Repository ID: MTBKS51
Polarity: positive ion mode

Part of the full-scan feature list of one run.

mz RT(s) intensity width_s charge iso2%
465.398 860 6.4e1 4 - -
490.415 860 4.9e1 8 - -
600.443 860 3.6e1 5 - -
614.457 860 1.1e2 7 1 -
540.431 860 5.2e1 4 - -
672.492 861 4.8e1 7 - -
436.374 861 4.8e1 9 - -
659.481 861 4.4e1 7 - -
377.314 861 3.7e1 5 - -
463.393 861 3.3e1 6 - -
484.370 862 8.2e1 24 - -
450.393 862 6.9e1 21 - -
746.524 862 5.7e1 17 - -
396.321 862 4.5e1 6 - -
790.558 862 4.2e1 6 - -
440.412 863 5.2e1 4 - -
584.457 863 5.0e1 11 - -
556.422 863 4.2e1 4 - -
335.265 863 3.9e1 3 - -
462.395 863 3.9e1 5 - -
474.385 863 3.4e1 13 - -
410.338 863 7.8e1 10 - -
496.398 863 4.9e1 5 - -
284.904 863 4.6e1 7 - -
655.243 863 4.5e1 6 - -
467.351 863 3.6e1 4 - -
448.378 863 3.6e1 9 - -
453.404 864 4.8e1 7 - -
485.376 864 3.7e1 12 - -
394.339 864 3.5e1 5 - -
578.540 864 3.4e1 8 - -
572.425 864 6.7e1 6 - -
540.415 864 4.5e1 3 - -
628.466 864 3.8e1 5 - -
422.355 864 3.8e1 8 - -
440.350 865 7.6e1 4 - -
526.407 865 1.2e2 5 - -
540.426 865 5.8e1 8 - -
520.457 865 4.2e1 9 - -
542.408 865 4.2e1 8 - -
